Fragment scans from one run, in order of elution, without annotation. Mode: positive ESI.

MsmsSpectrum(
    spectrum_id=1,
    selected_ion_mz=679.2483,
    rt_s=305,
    m_z=np.array([677.342, 676.376, 387.199, 386.198, 385.178, 369.189, 367.208, 367.180, 367.117, 366.136, 365.133, 363.209, 363.178, 354.231, 353.221, 351.211, 349.201, 338.105, 337.102]),
    height=np.array([3, 2, 5, 2, 3, 4, 3, 3, 4, 21, 100, 3, 3, 2, 3, 5, 2, 6, 53])
)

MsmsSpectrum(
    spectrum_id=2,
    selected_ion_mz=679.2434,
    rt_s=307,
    m_z=np.array([677.385, 676.353, 387.200, 385.176, 369.190, 367.199, 367.171, 367.139, 366.134, 365.188, 365.131, 363.175, 354.100, 353.224, 353.096, 351.211, 349.197, 349.160, 347.180, 338.102, 337.101, 227.125, 149.060]),
    height=np.array([3, 2, 3, 2, 1, 2, 1, 3, 12, 2, 56, 2, 11, 2, 100, 4, 3, 2, 3, 7, 28, 1, 2])
)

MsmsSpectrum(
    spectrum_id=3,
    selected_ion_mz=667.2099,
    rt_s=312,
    m_z=np.array([665.385, 622.023, 609.252, 369.194, 355.100, 354.100, 353.223, 353.195, 353.096, 352.216, 351.186, 351.121, 350.202, 339.099, 338.105, 337.101]),
    height=np.array([3, 10, 6, 2, 3, 25, 3, 3, 100, 3, 4, 2, 3, 3, 15, 66])
)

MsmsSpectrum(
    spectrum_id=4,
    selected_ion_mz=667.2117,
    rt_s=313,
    m_z=np.array([665.355, 665.311, 622.025, 609.247, 549.229, 371.171, 369.183, 369.151, 365.129, 355.110, 354.099, 353.215, 353.192, 353.096, 351.181, 339.108, 338.105, 337.101, 336.187, 335.223, 335.179, 321.086]),
    height=np.array([2, 1, 4, 2, 1, 1, 1, 1, 2, 2, 17, 2, 2, 100, 2, 2, 16, 76, 1, 3, 3, 1])
)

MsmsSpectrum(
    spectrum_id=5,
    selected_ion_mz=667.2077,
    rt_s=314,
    m_z=np.array([665.320, 622.021, 610.252, 609.241, 550.238, 549.232, 489.208, 369.188, 355.109, 354.099, 353.221, 353.096, 351.184, 351.119, 347.185, 343.187, 339.107, 338.105, 337.195, 337.100, 336.221, 335.210, 335.178, 287.160, 227.140, 169.098]),
    height=np.array([1, 5, 3, 11, 2, 8, 1, 1, 3, 20, 3, 100, 3, 1, 2, 1, 2, 18, 3, 100, 1, 4, 10, 3, 4, 2])
)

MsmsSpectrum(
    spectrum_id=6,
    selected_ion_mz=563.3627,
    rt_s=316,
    m_z=np.array([563.368, 561.330, 560.325, 507.255, 505.308, 447.277, 415.230, 401.221, 387.201, 373.180, 363.217, 354.100, 353.192, 353.094, 351.210, 351.180, 338.103, 337.103, 323.175, 261.104, 227.128, 201.116, 189.116, 143.067, 125.095]),
    height=np.array([100, 16, 2, 1, 2, 2, 2, 2, 2, 4, 2, 1, 2, 6, 2, 2, 1, 4, 2, 2, 3, 1, 1, 3, 3])
)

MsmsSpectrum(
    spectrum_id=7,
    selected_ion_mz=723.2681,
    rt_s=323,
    m_z=np.array([721.370, 420.082, 411.162, 410.161, 410.094, 409.159, 365.129, 338.103, 337.101, 336.217, 335.214]),
    height=np.array([1, 2, 5, 26, 1, 100, 1, 1, 14, 2, 7])
)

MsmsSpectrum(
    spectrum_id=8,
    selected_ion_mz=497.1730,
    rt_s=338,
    m_z=np.array([497.173, 495.296, 382.090, 381.091, 261.101, 234.079, 233.075, 189.105, 177.109, 165.084, 149.053]),
    height=np.array([100, 2, 3, 18, 6, 5, 14, 1, 1, 1, 2])
)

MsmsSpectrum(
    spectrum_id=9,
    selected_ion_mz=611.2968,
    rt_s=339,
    m_z=np.array([611.297, 609.312, 608.326, 437.206, 424.192, 423.193, 417.080, 365.136, 337.099, 297.147, 267.150, 227.128, 211.092, 197.074, 189.112, 97.099]),
    height=np.array([100, 8, 3, 9, 3, 24, 3, 4, 9, 3, 4, 4, 6, 3, 3, 3])
)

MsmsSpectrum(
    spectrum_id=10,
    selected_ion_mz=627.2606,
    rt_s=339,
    m_z=np.array([627.262, 625.346, 625.230, 625.027, 624.421, 624.300, 624.028, 623.026, 622.039, 560.011, 542.005, 477.997, 471.183, 458.174, 457.169, 453.170, 439.162, 395.972, 385.214, 337.099, 263.078, 227.125, 213.107, 207.097]),
    height=np.array([28, 11, 4, 15, 4, 9, 100, 5, 3, 4, 12, 3, 6, 4, 12, 5, 13, 3, 3, 6, 7, 6, 3, 3])
)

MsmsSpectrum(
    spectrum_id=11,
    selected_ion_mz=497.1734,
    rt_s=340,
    m_z=np.array([497.172, 495.289, 495.248, 383.096, 382.096, 381.091, 375.133, 305.093, 278.073, 277.064, 267.053, 261.104, 235.076, 234.079, 233.076, 163.076, 157.079, 155.108, 139.074, 135.116, 133.096, 129.052, 125.058, 105.030]),
    height=np.array([100, 1, 1, 1, 7, 32, 1, 1, 1, 3, 1, 2, 1, 4, 31, 1, 1, 1, 1, 1, 1, 1, 1, 1])
)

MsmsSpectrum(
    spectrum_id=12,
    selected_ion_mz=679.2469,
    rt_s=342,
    m_z=np.array([677.420, 677.359, 367.208, 367.139, 366.137, 365.191, 365.132, 363.204, 339.107, 338.105, 337.102, 335.217, 227.121]),
    height=np.array([4, 5, 5, 3, 18, 3, 100, 2, 3, 11, 46, 3, 2])
)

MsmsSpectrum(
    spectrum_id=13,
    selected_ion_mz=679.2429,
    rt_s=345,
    m_z=np.array([677.390, 677.324, 385.184, 383.165, 369.197, 368.211, 367.204, 367.141, 366.135, 365.193, 365.132, 365.069, 339.099, 338.106, 337.227, 337.102, 335.218, 227.124]),
    height=np.array([6, 2, 3, 2, 2, 2, 8, 6, 27, 4, 100, 2, 2, 14, 4, 52, 4, 2])
)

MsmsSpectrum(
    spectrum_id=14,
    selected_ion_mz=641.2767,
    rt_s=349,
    m_z=np.array([641.275, 639.376, 639.322, 639.261, 638.377, 472.187, 471.184, 457.165, 455.175, 454.176, 453.176, 415.161, 351.152, 338.103, 337.233, 337.097, 335.216, 331.184, 329.161, 303.103, 301.091, 263.077, 245.067, 228.127, 227.124, 189.105, 149.059, 125.094]),
    height=np.array([100, 3, 5, 3, 4, 4, 33, 2, 4, 17, 66, 8, 2, 3, 2, 7, 7, 4, 3, 3, 6, 20, 9, 5, 41, 5, 2, 3])
)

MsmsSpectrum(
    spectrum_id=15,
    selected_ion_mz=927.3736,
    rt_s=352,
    m_z=np.array([927.374, 925.352, 869.355, 868.357, 867.352, 809.349, 808.338, 807.333, 748.318, 747.314, 687.285, 613.292, 611.264, 567.243, 486.249, 485.247, 437.187, 426.232, 425.232, 365.209, 306.190, 305.193, 143.087]),
    height=np.array([100, 1, 3, 11, 26, 1, 3, 7, 1, 2, 2, 1, 1, 1, 1, 1, 1, 2, 2, 3, 1, 3, 1])
)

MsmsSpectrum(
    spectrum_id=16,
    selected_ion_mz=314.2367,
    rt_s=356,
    m_z=np.array([277.215, 259.083, 179.142, 150.060, 149.130, 149.057, 125.092, 123.115, 121.101, 119.086, 109.100, 107.086, 106.032, 105.069, 105.032, 97.063, 93.069]),
    height=np.array([1, 1, 2, 12, 2, 100, 1, 2, 2, 2, 3, 2, 2, 2, 37, 1, 1])
)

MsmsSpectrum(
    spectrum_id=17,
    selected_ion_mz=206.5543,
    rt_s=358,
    m_z=np.array([198.012, 197.010, 180.003, 179.000, 168.993, 165.993, 160.989, 150.984, 106.034, 105.032, 95.048, 77.041, 56.968]),
    height=np.array([10, 87, 9, 56, 8, 7, 22, 17, 12, 100, 24, 9, 15])
)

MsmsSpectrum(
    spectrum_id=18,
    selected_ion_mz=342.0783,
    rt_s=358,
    m_z=np.array([285.022, 284.025, 283.022, 281.026, 267.014, 265.009, 257.008, 239.999, 238.996, 230.992, 226.984, 220.983, 212.982, 195.007, 194.970, 176.997, 168.993, 163.073, 153.988, 151.983, 150.981, 150.061, 149.058, 148.988, 106.036, 105.032, 95.047, 77.039]),
    height=np.array([3, 3, 28, 2, 3, 7, 3, 2, 23, 8, 2, 5, 22, 11, 3, 5, 9, 7, 3, 2, 21, 7, 73, 2, 5, 100, 4, 4])
)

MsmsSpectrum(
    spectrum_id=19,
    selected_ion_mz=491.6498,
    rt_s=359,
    m_z=np.array([477.107, 476.105, 475.102, 390.089, 389.087, 372.080, 371.077, 345.060, 336.090, 335.095, 334.092, 286.063, 285.061, 273.074, 267.051, 249.040, 215.020, 197.009, 178.999, 160.989, 150.061, 149.057, 106.036, 105.032]),
    height=np.array([2, 8, 28, 2, 8, 2, 12, 3, 2, 12, 100, 1, 8, 2, 6, 1, 9, 6, 3, 1, 5, 50, 2, 29])
)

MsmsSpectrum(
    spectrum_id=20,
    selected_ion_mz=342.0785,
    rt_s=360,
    m_z=np.array([285.022, 284.025, 283.023, 267.009, 265.004, 257.009, 240.001, 238.997, 232.992, 230.991, 220.986, 214.982, 213.987, 212.982, 195.007, 194.973, 176.998, 168.992, 164.991, 163.074, 153.992, 150.982, 150.061, 149.057, 106.035, 105.033, 95.049, 77.038]),
    height=np.array([3, 4, 27, 2, 6, 3, 3, 20, 2, 7, 4, 3, 3, 20, 13, 5, 4, 11, 2, 7, 3, 24, 8, 82, 9, 100, 6, 3])
)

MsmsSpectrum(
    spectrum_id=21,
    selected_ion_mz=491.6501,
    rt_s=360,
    m_z=np.array([477.106, 476.105, 475.102, 390.089, 389.087, 372.079, 371.076, 345.061, 336.090, 335.095, 334.092, 285.061, 273.074, 267.052, 249.038, 215.020, 197.009, 178.999, 160.989, 150.061, 149.058, 106.036, 105.033]),
    height=np.array([2, 8, 29, 2, 8, 3, 12, 3, 2, 12, 100, 7, 3, 6, 1, 9, 6, 4, 2, 5, 52, 3, 29])
)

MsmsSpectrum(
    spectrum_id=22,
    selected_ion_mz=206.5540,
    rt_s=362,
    m_z=np.array([202.014, 197.011, 178.995, 168.992, 160.990, 150.983, 117.002, 106.045, 105.034, 95.048, 77.039]),
    height=np.array([6, 63, 23, 7, 20, 13, 9, 8, 100, 18, 12])
)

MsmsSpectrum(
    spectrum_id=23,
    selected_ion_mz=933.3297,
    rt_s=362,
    m_z=np.array([660.244, 639.228, 638.230, 637.228, 623.212, 622.220, 621.219, 620.221, 619.218, 470.047, 469.042, 451.033]),
    height=np.array([1, 1, 3, 11, 2, 2, 10, 35, 100, 2, 8, 1])
)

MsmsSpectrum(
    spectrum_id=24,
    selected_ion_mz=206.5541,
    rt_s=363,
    m_z=np.array([198.013, 197.009, 184.000, 178.999, 168.992, 165.994, 160.989, 150.980, 105.035, 95.049, 77.040]),
    height=np.array([11, 100, 11, 69, 10, 8, 20, 20, 79, 25, 21])
)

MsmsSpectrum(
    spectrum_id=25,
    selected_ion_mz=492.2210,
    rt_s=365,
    m_z=np.array([477.105, 476.105, 475.100, 390.090, 389.085, 372.079, 371.076, 345.060, 336.088, 335.094, 334.092, 285.060, 273.072, 267.050, 249.040, 215.019, 197.009, 178.999, 160.989, 150.061, 149.057, 106.035, 105.032]),
    height=np.array([1, 7, 27, 1, 8, 2, 11, 3, 2, 10, 100, 7, 2, 5, 1, 8, 5, 3, 1, 4, 47, 2, 28])
)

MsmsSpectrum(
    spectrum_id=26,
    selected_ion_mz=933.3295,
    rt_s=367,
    m_z=np.array([670.330, 669.323, 639.231, 638.229, 637.227, 623.214, 622.219, 621.220, 620.221, 619.217, 470.044, 469.041, 451.033, 373.222]),
    height=np.array([1, 4, 1, 3, 10, 1, 2, 10, 34, 100, 2, 8, 1, 3])
)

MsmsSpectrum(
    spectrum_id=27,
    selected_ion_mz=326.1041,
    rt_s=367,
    m_z=np.array([269.080, 225.056, 207.047, 199.043, 150.061, 149.057, 106.037, 105.032]),
    height=np.array([4, 17, 5, 7, 10, 100, 5, 71])
)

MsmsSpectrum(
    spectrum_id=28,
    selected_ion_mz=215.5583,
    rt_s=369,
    m_z=np.array([197.009, 178.999, 160.989, 106.038, 105.034, 95.050, 56.967]),
    height=np.array([100, 48, 24, 7, 82, 9, 6])
)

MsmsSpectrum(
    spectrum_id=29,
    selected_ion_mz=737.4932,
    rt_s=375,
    m_z=np.array([737.493, 735.462, 735.403, 734.318, 674.298, 427.201, 421.218, 411.233, 366.144, 365.133, 337.113]),
    height=np.array([100, 5, 4, 6, 4, 4, 2, 3, 3, 3, 3])
)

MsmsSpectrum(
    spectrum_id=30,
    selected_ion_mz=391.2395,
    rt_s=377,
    m_z=np.array([391.240, 371.207, 247.079, 233.077, 149.056]),
    height=np.array([100, 4, 8, 5, 9])
)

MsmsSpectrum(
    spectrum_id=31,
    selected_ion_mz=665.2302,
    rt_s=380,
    m_z=np.array([389.216, 373.220, 371.204, 369.190, 367.176, 353.120, 352.118, 351.182, 351.116, 339.105, 338.104, 337.232, 337.100, 335.215]),
    height=np.array([1, 2, 1, 1, 1, 3, 22, 1, 100, 3, 15, 1, 78, 3])
)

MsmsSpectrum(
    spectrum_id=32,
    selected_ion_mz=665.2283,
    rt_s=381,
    m_z=np.array([663.400, 663.327, 663.272, 622.020, 511.163, 371.206, 353.196, 353.121, 352.119, 351.116, 339.105, 338.104, 337.231, 337.100, 335.214]),
    height=np.array([2, 1, 1, 1, 1, 3, 1, 4, 22, 100, 2, 13, 2, 79, 1])
)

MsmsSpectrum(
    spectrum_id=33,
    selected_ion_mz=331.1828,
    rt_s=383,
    m_z=np.array([311.184, 197.008, 164.076, 163.074, 150.061, 149.057, 120.050, 119.048, 105.032]),
    height=np.array([2, 3, 2, 15, 11, 100, 2, 13, 36])
)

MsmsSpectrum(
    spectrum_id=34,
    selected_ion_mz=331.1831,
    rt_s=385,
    m_z=np.array([331.183, 215.015, 163.073, 150.060, 149.057, 119.047, 105.033]),
    height=np.array([7, 3, 11, 9, 100, 11, 23])
)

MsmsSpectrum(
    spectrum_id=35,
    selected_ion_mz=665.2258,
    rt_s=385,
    m_z=np.array([663.426, 663.293, 662.386, 661.622, 622.029, 371.209, 368.174, 353.188, 353.125, 352.120, 351.177, 351.115, 347.184, 345.174, 339.101, 338.104, 337.100, 177.109, 171.101, 149.060, 144.074]),
    height=np.array([37, 3, 3, 3, 4, 4, 3, 3, 3, 23, 3, 100, 4, 14, 3, 17, 73, 4, 3, 5, 3])
)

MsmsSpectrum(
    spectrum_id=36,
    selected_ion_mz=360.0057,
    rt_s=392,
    m_z=np.array([358.257, 357.254, 197.009, 164.079, 163.073, 105.032]),
    height=np.array([16, 62, 5, 11, 100, 69])
)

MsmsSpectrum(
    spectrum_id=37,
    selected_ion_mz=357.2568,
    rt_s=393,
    m_z=np.array([357.255, 355.281, 164.075, 163.073, 149.058, 105.032]),
    height=np.array([100, 2, 4, 78, 3, 64])
)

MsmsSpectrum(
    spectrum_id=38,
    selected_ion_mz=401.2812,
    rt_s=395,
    m_z=np.array([401.282, 399.304, 296.286, 163.073, 149.057, 105.031]),
    height=np.array([100, 4, 12, 5, 2, 3])
)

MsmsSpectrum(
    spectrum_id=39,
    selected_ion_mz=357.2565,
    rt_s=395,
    m_z=np.array([357.256, 164.075, 163.072, 149.058, 106.035, 105.032, 91.053]),
    height=np.array([58, 8, 92, 4, 4, 100, 3])
)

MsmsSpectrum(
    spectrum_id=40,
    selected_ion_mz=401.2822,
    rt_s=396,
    m_z=np.array([401.282, 399.301, 399.266, 399.202, 399.068, 215.023, 197.012, 163.075, 149.058, 133.962, 105.031]),
    height=np.array([100, 10, 5, 4, 4, 5, 4, 6, 7, 4, 16])
)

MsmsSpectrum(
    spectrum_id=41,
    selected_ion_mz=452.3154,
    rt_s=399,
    m_z=np.array([449.275, 317.191, 313.158, 305.171, 295.067, 217.104, 181.032, 173.078, 163.129, 157.083, 156.072, 155.066, 150.056, 149.059, 145.121, 107.069, 106.036, 105.032, 89.058]),
    height=np.array([10, 17, 10, 9, 23, 15, 8, 24, 39, 26, 8, 100, 8, 10, 33, 13, 8, 35, 16])
)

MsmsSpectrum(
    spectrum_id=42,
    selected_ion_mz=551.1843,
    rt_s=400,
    m_z=np.array([385.121, 193.083, 150.061, 149.057, 105.032]),
    height=np.array([1, 7, 11, 100, 9])
)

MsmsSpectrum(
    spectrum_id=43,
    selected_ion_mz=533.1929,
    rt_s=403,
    m_z=np.array([522.143, 521.141, 505.135, 504.134, 503.131, 400.110, 399.106, 382.100, 381.096, 363.125, 362.122, 359.074, 341.065, 319.043, 313.091, 302.106, 301.104, 295.080, 240.087, 215.019, 209.062, 197.008, 178.999, 164.076, 163.073, 149.058, 106.035, 105.032]),
    height=np.array([8, 30, 6, 27, 85, 11, 48, 4, 14, 10, 100, 4, 4, 3, 3, 3, 31, 3, 3, 12, 4, 8, 3, 11, 82, 3, 6, 71])
)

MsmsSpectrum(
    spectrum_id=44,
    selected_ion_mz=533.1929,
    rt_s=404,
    m_z=np.array([522.144, 521.140, 505.134, 504.135, 503.131, 400.109, 399.105, 382.098, 381.096, 363.124, 362.121, 359.076, 341.065, 319.045, 313.090, 301.104, 295.080, 249.091, 240.087, 215.019, 209.061, 197.009, 178.999, 164.076, 163.072, 149.057, 106.035, 105.032]),
    height=np.array([10, 31, 7, 27, 89, 12, 59, 3, 17, 12, 90, 4, 4, 3, 4, 35, 3, 3, 5, 15, 3, 9, 7, 12, 100, 5, 7, 85])
)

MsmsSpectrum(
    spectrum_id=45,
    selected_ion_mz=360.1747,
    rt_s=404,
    m_z=np.array([319.045, 255.049, 215.019, 197.009, 178.999, 164.076, 163.072, 160.988, 106.035, 105.032, 95.048, 77.039]),
    height=np.array([1, 1, 15, 10, 5, 8, 100, 2, 5, 95, 2, 1])
)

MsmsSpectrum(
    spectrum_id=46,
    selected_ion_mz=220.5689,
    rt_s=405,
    m_z=np.array([216.025, 215.019, 212.979, 198.015, 197.008, 178.998, 168.993, 160.988, 151.982, 150.981, 116.998, 106.038, 105.032, 95.049, 77.039]),
    height=np.array([6, 87, 4, 5, 55, 47, 15, 15, 5, 27, 6, 7, 100, 12, 8])
)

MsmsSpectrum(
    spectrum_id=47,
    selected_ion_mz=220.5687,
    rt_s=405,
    m_z=np.array([216.024, 215.018, 212.980, 211.028, 197.009, 178.998, 168.991, 160.988, 160.964, 150.981, 135.078, 120.090, 119.084, 117.000, 106.036, 105.032, 95.047, 77.038, 56.968]),
    height=np.array([6, 94, 6, 5, 71, 39, 9, 15, 4, 32, 4, 3, 5, 8, 6, 100, 7, 11, 6])
)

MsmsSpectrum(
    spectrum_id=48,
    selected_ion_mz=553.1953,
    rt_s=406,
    m_z=np.array([553.196, 551.358, 537.326, 503.126, 432.165, 431.162, 399.102, 388.293, 362.132, 334.090, 333.089, 333.029, 245.143, 233.076, 193.082, 163.073, 150.060, 149.056, 106.048, 105.032]),
    height=np.array([100, 2, 1, 1, 4, 18, 1, 2, 2, 3, 19, 1, 1, 1, 2, 4, 6, 55, 5, 9])
)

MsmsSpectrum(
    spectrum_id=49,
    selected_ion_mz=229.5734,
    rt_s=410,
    m_z=np.array([216.022, 215.018, 203.054, 202.011, 198.012, 197.009, 184.000, 180.005, 178.999, 160.987, 105.033, 95.047, 77.039]),
    height=np.array([5, 100, 3, 3, 3, 55, 4, 5, 38, 12, 52, 7, 5])
)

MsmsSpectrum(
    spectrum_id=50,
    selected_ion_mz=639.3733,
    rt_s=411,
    m_z=np.array([639.366, 637.693, 637.359, 539.278, 495.250, 451.223, 407.197, 365.129, 363.171, 337.198, 291.225, 247.202, 210.114, 188.101, 177.110, 166.088, 165.087, 149.094, 147.076, 144.075, 133.084, 124.079, 121.062, 89.059]),
    height=np.array([100, 30, 30, 3, 6, 8, 6, 3, 2, 2, 4, 8, 4, 4, 7, 7, 4, 3, 5, 7, 20, 4, 5, 5])
)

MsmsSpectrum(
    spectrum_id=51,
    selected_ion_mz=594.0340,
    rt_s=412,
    m_z=np.array([495.255, 451.230, 407.203, 363.178, 291.232, 247.205, 221.136, 188.101, 177.111, 166.091, 165.090, 149.097, 147.078, 144.076, 133.085, 124.080, 121.064, 102.069, 89.061]),
    height=np.array([32, 56, 39, 26, 42, 56, 17, 18, 52, 41, 20, 15, 17, 35, 100, 32, 53, 15, 66])
)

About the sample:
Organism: Homo sapiens
Acquired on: maXis
Preparation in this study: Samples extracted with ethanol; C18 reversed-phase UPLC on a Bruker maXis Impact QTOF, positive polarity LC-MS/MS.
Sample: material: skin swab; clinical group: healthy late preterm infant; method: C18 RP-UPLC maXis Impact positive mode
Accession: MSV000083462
